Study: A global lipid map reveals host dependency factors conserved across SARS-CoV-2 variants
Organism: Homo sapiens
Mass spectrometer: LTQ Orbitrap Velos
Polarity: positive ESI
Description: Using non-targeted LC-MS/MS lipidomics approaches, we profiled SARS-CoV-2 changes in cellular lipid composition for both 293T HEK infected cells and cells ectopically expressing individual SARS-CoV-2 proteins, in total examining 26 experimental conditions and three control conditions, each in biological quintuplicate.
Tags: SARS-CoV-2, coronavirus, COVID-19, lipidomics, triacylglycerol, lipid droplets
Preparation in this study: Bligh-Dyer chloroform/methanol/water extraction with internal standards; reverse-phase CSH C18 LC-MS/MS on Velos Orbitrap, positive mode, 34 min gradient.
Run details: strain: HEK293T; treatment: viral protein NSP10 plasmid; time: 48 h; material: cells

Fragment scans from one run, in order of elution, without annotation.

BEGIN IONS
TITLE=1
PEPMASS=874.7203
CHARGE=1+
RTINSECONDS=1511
184.0779 100
185.0639 18
186.1234 4
END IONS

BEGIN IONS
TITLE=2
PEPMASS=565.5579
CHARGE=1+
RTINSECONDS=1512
111.0490 2
113.1418 23
123.0698 8
125.1094 7
137.1427 8
141.0804 27
155.1415 25
169.1427 41
179.2133 7
183.2071 30
193.2104 3
197.1950 20
207.1902 4
211.2599 8
239.2752 22
253.2480 52
257.2702 12
263.2990 5
281.3430 19
297.3139 60
309.3425 100
END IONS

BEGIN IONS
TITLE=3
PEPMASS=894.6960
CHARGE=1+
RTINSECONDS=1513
146.9824 100
265.2538 2
467.2552 5
689.6473 43
711.6293 64
835.6224 20
894.6946 9
END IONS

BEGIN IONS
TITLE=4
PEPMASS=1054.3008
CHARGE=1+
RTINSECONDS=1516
125.0006 4
149.0455 27
167.0559 18
184.0741 100
185.0781 6
221.0858 29
225.0435 26
239.0963 30
248.9876 3
281.0522 14
285.0101 16
299.0631 45
341.0207 10
344.9774 13
355.0711 55
359.0304 35
400.9863 4
415.0390 18
418.9981 7
429.0904 7
605.6025 5
997.3726 3
END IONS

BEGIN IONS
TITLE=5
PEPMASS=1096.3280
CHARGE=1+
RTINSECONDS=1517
283.1525 6
547.4432 33
568.8323 28
732.4873 18
788.5936 24
874.7363 21
980.7849 30
1011.8666 31
1025.1284 36
1028.5342 39
1029.9999 5
1035.2878 23
1037.0315 44
1037.6935 24
1039.2411 14
1040.2262 29
1061.0172 100
1078.0317 24
1078.6432 12
1079.5353 37
END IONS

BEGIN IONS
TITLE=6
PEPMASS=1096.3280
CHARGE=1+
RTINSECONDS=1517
344.3344 14
529.5475 15
664.5947 21
669.7358 44
687.8721 14
717.4551 20
731.7737 15
749.4896 40
829.6949 34
843.2020 22
1013.8848 40
1034.2484 69
1036.3956 17
1037.0189 85
1038.1399 57
1039.0386 11
1048.4658 13
1050.9258 23
1075.0532 12
1077.2112 21
1077.8979 17
1078.8474 100
END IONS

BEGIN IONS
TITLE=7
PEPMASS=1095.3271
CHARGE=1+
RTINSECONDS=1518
339.2925 52
393.2687 15
488.2197 19
491.3205 42
492.4042 35
509.2531 20
520.2612 16
625.7466 16
723.5807 15
725.6701 25
769.8529 16
785.5555 18
1013.9183 13
1017.1068 24
1027.9757 26
1033.2010 25
1035.8837 15
1036.8158 62
1059.9336 11
1075.0342 23
1075.8654 13
1077.8901 100
END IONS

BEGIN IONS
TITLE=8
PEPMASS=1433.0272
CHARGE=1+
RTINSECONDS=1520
581.6665 16
704.4595 23
783.8713 32
825.3849 12
826.6199 71
832.5979 39
840.5242 30
844.4834 17
846.4720 41
853.7761 46
854.8206 17
857.6002 28
859.0314 63
860.6228 15
867.6879 21
872.4923 100
1178.7811 19
1358.5284 13
1371.3600 17
1372.6273 48
1414.8120 22
1415.5060 12
END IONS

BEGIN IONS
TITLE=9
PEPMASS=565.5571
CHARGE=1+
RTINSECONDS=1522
113.0514 9
123.0870 5
127.1666 15
137.1825 4
141.1737 14
151.1404 5
155.1997 18
165.1528 5
169.1333 13
183.0544 20
197.2109 10
239.1648 10
281.2859 38
282.3340 11
291.3594 25
299.3348 14
309.3106 100
310.2783 13
327.3618 13
505.3588 5
547.6516 11
548.5434 5
END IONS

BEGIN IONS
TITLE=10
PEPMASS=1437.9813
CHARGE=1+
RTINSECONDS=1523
561.4692 6
563.4946 2
575.4492 32
589.5085 36
601.4607 2
603.5535 8
831.5549 3
835.3657 21
837.4480 5
845.5549 3
848.6062 6
849.4951 90
863.4673 100
875.6039 6
877.4670 19
END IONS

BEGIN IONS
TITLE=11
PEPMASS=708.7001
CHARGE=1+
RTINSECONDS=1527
291.2535 12
311.2907 6
321.3120 8
377.6732 13
417.3669 9
425.5206 3
427.4263 22
519.7514 7
582.4138 2
607.6180 11
615.3837 8
631.0233 8
632.8094 100
635.9619 5
650.5870 49
651.2046 5
652.2108 6
675.9307 18
676.8148 50
689.7673 13
690.7570 19
691.7847 8
END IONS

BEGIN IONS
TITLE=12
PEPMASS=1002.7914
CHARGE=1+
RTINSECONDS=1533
399.3439 17
490.3806 6
504.4479 32
605.6790 14
656.8244 9
657.7244 12
658.7330 6
705.8094 8
718.6306 7
720.6730 11
738.5859 72
766.5356 19
819.7901 28
870.7397 8
911.7374 8
920.7982 25
934.7619 15
943.8361 13
966.8036 7
983.8377 100
984.8665 64
985.8425 21
END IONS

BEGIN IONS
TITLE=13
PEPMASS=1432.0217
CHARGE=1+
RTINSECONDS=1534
575.0111 47
608.6295 28
836.6685 30
839.4775 44
845.5468 100
853.5659 62
855.6372 25
856.6270 29
857.7013 48
862.6654 36
871.6044 30
877.6687 38
883.3521 57
885.6069 25
897.5989 48
921.5850 32
1122.3461 31
1150.0262 28
1175.7803 23
1177.9622 24
1366.2354 37
1371.2189 19
END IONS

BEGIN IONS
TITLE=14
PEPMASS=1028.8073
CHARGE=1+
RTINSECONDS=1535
400.4318 3
504.4763 34
522.4705 8
682.7607 3
684.2709 5
690.5250 5
706.3660 4
746.7557 15
758.4249 3
764.7141 100
766.1872 4
844.9974 11
845.9087 15
947.1404 6
960.9568 3
967.9045 7
968.8271 61
969.9233 20
986.6379 8
998.7710 14
1010.0958 8
1011.0135 5
END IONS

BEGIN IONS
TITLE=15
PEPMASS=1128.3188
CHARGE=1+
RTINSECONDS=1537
149.0455 52
167.0557 38
221.0856 67
222.0873 15
225.0439 80
226.0460 22
239.0963 77
281.0519 28
285.0115 45
286.0124 18
299.0629 93
300.0632 39
341.0181 33
355.0707 100
356.0695 35
359.0299 94
360.0301 42
415.0406 27
416.0426 16
419.0005 15
429.0911 17
430.0906 20
END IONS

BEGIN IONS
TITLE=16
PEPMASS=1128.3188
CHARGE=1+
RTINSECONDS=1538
91.0578 4
149.0454 57
167.0561 35
221.0850 52
225.0437 68
239.0958 63
266.9996 3
281.0519 25
285.0108 42
295.1047 3
299.0628 100
341.0187 22
344.9774 19
355.0709 95
359.0294 85
400.9862 12
415.0380 27
418.9975 11
429.0901 19
460.9543 3
475.0048 8
489.0573 3
END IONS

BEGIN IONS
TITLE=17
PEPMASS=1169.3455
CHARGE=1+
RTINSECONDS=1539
582.6361 3
782.6230 4
857.7419 20
858.8877 41
860.1599 8
888.6709 12
937.9662 61
982.0668 10
1020.9210 7
1050.4260 14
1051.8892 87
1053.0457 62
1053.7782 21
1085.9608 30
1097.2703 63
1110.5343 31
1112.1777 67
1112.8995 8
1120.7891 38
1133.9508 12
1141.7124 100
1153.0638 77
END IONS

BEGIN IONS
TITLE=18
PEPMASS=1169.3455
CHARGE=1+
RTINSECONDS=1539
521.4200 46
676.3610 33
756.3789 24
891.8065 41
900.7274 34
953.2737 23
1024.8071 66
1025.8499 47
1052.0082 55
1054.8162 30
1078.0925 25
1086.6565 66
1093.1726 31
1109.2382 49
1110.8597 45
1120.6575 100
1126.9609 40
1127.8468 35
1133.4099 36
1134.0194 34
1151.2806 52
1152.0093 31
END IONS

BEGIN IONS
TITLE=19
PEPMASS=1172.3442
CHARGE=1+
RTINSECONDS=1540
507.2281 18
515.4890 9
804.8297 5
817.8034 27
819.5757 5
927.2645 26
1051.7440 100
1054.0516 52
1090.8557 13
1135.1305 18
1137.9490 34
1155.0056 41
1155.6868 10
1169.8951 11
END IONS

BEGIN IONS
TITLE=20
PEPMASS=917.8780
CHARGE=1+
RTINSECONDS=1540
268.3011 5
338.3067 9
367.3332 100
605.6006 41
618.5957 2
917.8794 35
END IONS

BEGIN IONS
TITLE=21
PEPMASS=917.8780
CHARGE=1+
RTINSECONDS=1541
367.6594 100
605.9293 100
618.6653 2
899.8890 15
END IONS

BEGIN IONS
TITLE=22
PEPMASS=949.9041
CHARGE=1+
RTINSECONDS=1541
132.0660 2
268.3010 7
338.3069 16
399.3598 100
400.3631 13
605.6008 66
606.6038 17
949.9072 3
END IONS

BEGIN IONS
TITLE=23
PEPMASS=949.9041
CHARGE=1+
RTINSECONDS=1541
268.2934 6
338.3524 2
605.6254 100
606.2815 67
931.8679 3
END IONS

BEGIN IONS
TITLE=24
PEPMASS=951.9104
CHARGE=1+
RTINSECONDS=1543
132.0659 5
268.3014 8
269.3047 7
338.3063 16
339.3097 17
340.3132 6
399.3593 81
400.3626 100
401.3654 39
605.5997 20
606.6031 67
607.6063 75
951.9154 7
END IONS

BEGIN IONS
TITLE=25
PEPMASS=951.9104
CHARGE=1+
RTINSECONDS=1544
399.4252 53
400.4206 65
401.4099 25
605.6978 31
606.7236 100
607.6980 88
934.0045 3
END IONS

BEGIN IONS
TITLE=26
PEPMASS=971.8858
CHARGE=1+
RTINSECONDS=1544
634.7184 2
841.0629 4
896.0452 4
940.0643 100
941.0486 37
954.0711 4
955.0397 2
END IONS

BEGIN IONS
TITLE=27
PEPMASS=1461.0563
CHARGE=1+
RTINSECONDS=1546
575.5364 17
589.6571 12
590.6626 13
638.5734 12
754.5963 11
839.5637 23
853.7042 22
854.6422 44
857.5487 14
858.6906 24
867.5645 25
868.5319 59
871.6395 100
872.6376 58
881.7722 12
882.4755 19
884.1770 12
885.6097 65
886.6367 86
899.5696 34
1178.1102 13
1206.9254 14
END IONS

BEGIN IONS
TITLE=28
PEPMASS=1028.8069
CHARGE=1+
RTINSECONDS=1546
442.3906 19
468.3237 20
504.4261 41
522.3653 24
680.7390 22
687.6423 30
744.7364 19
746.7665 39
764.7695 72
845.9255 29
854.9323 22
912.9540 25
938.3984 20
946.9977 60
968.8465 79
969.8237 28
970.7998 33
984.8046 23
995.9794 100
996.9144 64
998.9055 69
1010.7765 70
END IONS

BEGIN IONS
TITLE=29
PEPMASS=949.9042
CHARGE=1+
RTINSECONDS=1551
146.9823 21
268.3008 7
338.3065 17
399.3595 100
605.6001 77
744.6974 8
766.6790 15
890.6717 5
949.9055 4
END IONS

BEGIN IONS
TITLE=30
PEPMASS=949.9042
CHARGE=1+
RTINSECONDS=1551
399.3927 34
605.8773 100
766.7397 8
889.7599 5
890.7430 38
END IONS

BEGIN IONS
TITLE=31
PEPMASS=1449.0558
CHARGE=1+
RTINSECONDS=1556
576.6060 12
577.6135 11
599.7566 9
755.9463 12
827.6366 14
845.4872 35
846.5422 15
848.5774 11
853.5583 32
854.4667 23
855.6012 50
856.5425 37
870.7938 10
871.6133 65
872.5420 43
873.5044 100
874.4928 39
875.3549 10
881.5388 15
900.4740 19
1185.1997 10
1194.4851 11
END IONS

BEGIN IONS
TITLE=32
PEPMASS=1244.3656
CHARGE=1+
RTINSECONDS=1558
640.3743 13
713.7740 30
802.4764 20
896.8782 43
897.7256 61
906.7431 12
924.9534 46
925.9435 15
961.7745 12
982.8392 12
1073.2251 19
1094.8529 27
1115.1594 23
1157.9515 11
1162.7306 42
1193.0988 18
1198.9294 13
1202.1565 10
1223.0117 16
1226.0996 86
1227.2042 64
1228.1731 100
END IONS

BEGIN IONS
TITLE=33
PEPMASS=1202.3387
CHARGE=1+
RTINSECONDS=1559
91.0582 4
101.8930 3
149.0456 59
167.0562 32
221.0854 62
225.0439 70
227.0236 4
239.0962 68
281.0521 32
283.0339 4
285.0111 39
299.0632 100
341.0195 25
344.9781 23
355.0714 72
359.0300 93
400.9845 11
415.0394 31
418.9969 14
429.0910 16
475.0080 7
649.2232 3
END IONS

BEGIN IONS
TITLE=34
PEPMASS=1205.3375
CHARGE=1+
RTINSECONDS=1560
267.0536 17
281.0335 56
282.0325 27
283.0799 33
325.0904 18
326.9789 21
340.9762 51
341.9709 31
343.0573 35
344.1416 11
355.0231 77
356.0903 53
357.1299 36
358.1523 20
429.0428 93
430.0554 100
431.1008 72
432.1294 18
503.1238 52
504.1506 36
505.1161 38
506.1458 13
END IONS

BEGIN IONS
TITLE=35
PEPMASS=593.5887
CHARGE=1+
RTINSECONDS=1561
127.1099 14
137.1737 9
141.0420 28
155.1434 35
165.1744 4
169.1458 42
183.1624 26
211.2200 20
225.1782 53
239.1774 22
253.2543 8
257.2892 7
263.3073 42
280.1245 9
281.2619 100
309.3773 61
313.3677 7
327.3921 7
336.8747 6
353.3816 41
575.7971 16
585.1407 4
END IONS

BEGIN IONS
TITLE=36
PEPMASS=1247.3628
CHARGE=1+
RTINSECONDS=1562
472.6803 20
613.5370 7
656.4338 100
922.9321 68
1161.7363 34
1204.6511 21
1209.1957 55
END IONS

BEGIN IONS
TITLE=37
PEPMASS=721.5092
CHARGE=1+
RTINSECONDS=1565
184.0628 100
367.2339 12
397.3685 30
437.2584 27
491.4239 15
492.3560 16
547.6876 16
565.0323 12
577.6425 20
580.6595 16
581.5446 15
595.3648 42
596.1872 13
597.6132 25
601.4707 15
623.5479 29
639.4123 20
661.6439 17
663.6378 41
702.6865 50
703.8690 57
704.7180 15
END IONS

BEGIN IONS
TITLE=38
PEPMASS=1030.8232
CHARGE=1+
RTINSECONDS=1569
494.5396 5
504.3828 47
522.3644 9
748.5970 21
766.5839 100
797.6647 9
846.7892 10
847.9206 22
904.9844 6
914.6247 6
940.7433 9
948.7325 81
949.4079 5
962.7545 36
968.1198 5
970.7761 56
971.7967 27
972.8494 7
986.3315 10
1000.8748 10
1012.8470 22
1013.7579 14
END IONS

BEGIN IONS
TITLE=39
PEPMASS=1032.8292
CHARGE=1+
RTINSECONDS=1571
481.4674 22
506.3410 79
728.6564 27
749.6495 22
750.7766 32
767.7312 56
768.6903 62
891.8096 20
936.8495 16
950.6675 59
972.5691 26
973.8037 53
974.8986 100
983.9540 46
986.8697 18
989.8522 42
997.7751 32
998.8725 20
1000.0297 87
1014.0955 20
1015.0443 42
1015.8855 23
END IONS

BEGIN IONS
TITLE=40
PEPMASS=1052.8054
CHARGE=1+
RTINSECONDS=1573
95.0857 2
146.9824 100
467.2559 5
711.4760 3
847.7576 38
869.7390 95
993.7305 18
1052.8096 8
END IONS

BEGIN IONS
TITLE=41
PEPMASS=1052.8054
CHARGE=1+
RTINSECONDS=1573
869.7741 28
993.7016 98
994.3039 100
END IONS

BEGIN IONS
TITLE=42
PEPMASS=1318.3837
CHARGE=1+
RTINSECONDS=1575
860.7864 23
886.7300 13
1157.9844 97
1163.8970 100
1268.1329 37
1269.2690 7
1283.4006 40
1301.1367 15
1309.4882 58
END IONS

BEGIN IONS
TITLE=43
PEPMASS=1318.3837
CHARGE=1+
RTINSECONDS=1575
351.8889 3
904.8516 30
1004.9798 36
1158.1338 39
1245.2367 42
1255.5707 21
1257.9744 13
1258.7140 10
1260.2734 20
1267.2018 38
1268.4866 34
1280.2705 45
1300.2753 100
END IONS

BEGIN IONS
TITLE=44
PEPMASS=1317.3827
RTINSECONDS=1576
686.4205 27
711.6914 10
771.8652 8
984.9865 11
1032.5571 6
1054.0605 12
1062.5292 8
1124.0646 8
1163.9125 11
1203.2500 12
1239.7290 35
1249.1279 22
1256.7764 14
1269.7888 43
1285.3711 3
1299.2043 100
END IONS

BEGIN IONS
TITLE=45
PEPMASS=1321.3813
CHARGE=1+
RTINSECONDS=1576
682.3109 28
988.1786 19
1160.0012 69
1189.6123 14
1201.4338 23
1261.0370 12
1264.1918 7
1264.9269 24
1271.1121 27
1292.3218 9
1302.9438 100
1303.9399 33
END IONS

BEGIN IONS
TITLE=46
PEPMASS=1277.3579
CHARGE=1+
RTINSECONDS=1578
267.0330 11
281.1553 44
282.0314 24
295.2266 4
325.1453 11
326.2559 5
326.9830 5
341.1490 25
342.0282 12
355.0645 100
356.1142 56
359.1547 4
368.9400 5
415.2538 7
429.0711 58
430.0269 29
503.2560 26
504.1144 22
1241.7268 9
1242.6698 7
1243.7778 7
1259.9695 8
END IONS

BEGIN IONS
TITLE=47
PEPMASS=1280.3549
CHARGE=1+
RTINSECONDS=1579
269.0197 21
281.2733 48
282.0598 40
283.2856 28
327.0579 20
343.1522 24
355.2308 94
356.1440 21
357.1536 57
428.0151 23
429.4631 100
431.2240 62
432.4338 40
433.2550 19
503.2507 24
504.3067 22
505.1194 40
506.3585 27
1027.7997 29
1189.8553 22
1238.0928 40
1263.2195 27
END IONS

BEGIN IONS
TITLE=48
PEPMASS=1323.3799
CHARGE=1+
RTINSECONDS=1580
403.0412 17
850.4047 33
1003.1274 25
1071.6030 10
1099.1937 33
1151.3467 24
1163.1187 25
1169.8711 18
1265.6936 36
1290.5389 29
1305.4525 100
END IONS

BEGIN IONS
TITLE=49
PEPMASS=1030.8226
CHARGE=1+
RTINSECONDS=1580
504.4597 38
552.3074 32
553.4724 16
748.9028 25
766.6290 44
774.9679 17
832.9359 18
847.8865 23
887.8105 16
912.9323 23
914.9633 16
948.8487 100
962.8416 82
970.9930 45
971.9320 23
984.0756 22
988.7249 27
998.9013 17
1000.9160 34
1012.0607 16
1013.0547 16
1013.8477 22
END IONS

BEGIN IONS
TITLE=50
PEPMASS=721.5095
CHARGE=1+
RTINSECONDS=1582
183.9654 100
185.1119 12
339.2555 12
365.2822 14
366.4041 12
397.3268 42
437.1785 21
564.6223 11
571.2305 19
580.5556 29
581.5822 22
597.5504 27
623.5577 25
638.9637 20
661.5578 26
663.0903 12
663.6972 16
664.4941 12
675.3965 20
702.6718 37
703.6281 61
719.6694 17
END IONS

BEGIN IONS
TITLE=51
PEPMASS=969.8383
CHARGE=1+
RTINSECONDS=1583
96.9463 3
125.0004 5
126.9535 3
140.0210 3
184.0738 100
300.1530 4
308.3295 4
338.3267 3
465.3612 4
519.3521 4
823.9813 4
900.0685 4
931.9258 3
END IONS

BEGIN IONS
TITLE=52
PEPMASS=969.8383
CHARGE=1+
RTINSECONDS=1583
626.4780 2
685.5728 100
713.7430 2
717.4550 3
884.5947 3
887.8366 7
901.8159 2
909.7373 17
910.8923 4
911.7990 8
951.2961 3
952.1488 7
END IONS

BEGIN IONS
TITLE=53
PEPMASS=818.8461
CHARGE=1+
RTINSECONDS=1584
551.6591 100
552.3060 43
605.6551 16
END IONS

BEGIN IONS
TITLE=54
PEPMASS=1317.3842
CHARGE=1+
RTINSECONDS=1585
764.6382 6
869.7578 4
919.8145 8
937.7317 4
1037.7010 9
1042.3794 9
1079.8608 5
1104.1632 9
1113.9739 13
1140.0020 15
1207.7594 6
1282.2808 2
1288.4453 5
1300.1747 100
1301.2791 6
END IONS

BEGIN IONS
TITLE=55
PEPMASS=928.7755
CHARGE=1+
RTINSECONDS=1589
478.3019 6
496.3530 4
617.6416 2
627.5366 2
628.4390 3
643.6905 5
644.6402 3
645.6047 4
646.6306 2
671.6853 2
672.6415 8
675.7115 2
690.6476 11
718.6986 2
796.7357 3
843.6086 2
868.7443 4
870.7807 2
910.1156 8
910.7842 43
911.8493 7
928.7623 100
END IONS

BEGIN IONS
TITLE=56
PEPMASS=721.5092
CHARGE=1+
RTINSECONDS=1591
184.0772 100
185.0812 40
338.3058 15
366.3946 43
397.2261 25
410.3544 15
437.3080 47
478.2871 13
502.4600 15
571.3888 17
577.3543 13
580.7921 14
595.4352 22
597.5435 12
623.5251 27
651.8618 18
661.4979 17
663.5900 25
678.4853 12
699.8214 14
702.8736 41
703.7908 62
END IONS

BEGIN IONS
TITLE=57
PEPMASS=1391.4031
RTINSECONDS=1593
795.6283 10
827.3682 11
942.5171 33
951.0487 8
1029.0037 12
1103.0015 13
1134.6289 37
1331.7059 42
1333.9490 14
1372.8003 100
1373.4907 5
1374.2150 48
END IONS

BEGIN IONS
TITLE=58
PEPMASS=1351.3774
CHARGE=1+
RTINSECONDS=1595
355.3280 76
429.2679 30
934.6539 27
944.1559 9
1182.1503 30
1196.5591 77
1292.2916 100
1295.3129 94
1302.9946 68
1327.2362 68
1333.9004 23
END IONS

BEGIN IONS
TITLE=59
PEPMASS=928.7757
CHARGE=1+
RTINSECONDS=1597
351.3612 11
504.5118 31
522.4804 19
617.5879 9
644.8191 11
645.7001 13
646.5865 11
655.6930 14
656.6338 10
664.6403 52
671.6663 17
690.6431 9
745.8835 20
779.2817 8
796.7335 10
846.6713 13
868.6890 42
869.9529 34
870.7457 8
910.7402 100
911.6067 32
920.4750 16
END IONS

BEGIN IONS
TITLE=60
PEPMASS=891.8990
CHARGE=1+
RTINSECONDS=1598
268.3011 6
338.3071 13
341.3540 100
605.6008 75
891.9008 5
END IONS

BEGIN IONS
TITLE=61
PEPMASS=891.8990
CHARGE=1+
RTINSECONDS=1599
268.3226 9
605.5311 82
606.1871 100
767.7560 6
END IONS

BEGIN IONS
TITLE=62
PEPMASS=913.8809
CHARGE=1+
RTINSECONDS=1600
341.4114 62
576.6356 7
627.7108 100
840.9745 29
842.0126 7
894.9355 4
896.0131 25
896.9969 23
END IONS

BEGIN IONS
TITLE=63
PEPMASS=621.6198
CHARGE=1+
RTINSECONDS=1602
155.1381 9
169.1274 6
183.2285 7
197.2354 4
211.2112 5
225.2830 13
266.2861 28
281.1946 19
284.3171 6
297.3423 8
322.3658 39
338.3810 76
347.4030 13
353.4084 6
365.4333 12
381.4643 15
539.4263 3
551.6444 21
552.6922 16
602.4559 7
603.6175 100
604.5993 18
END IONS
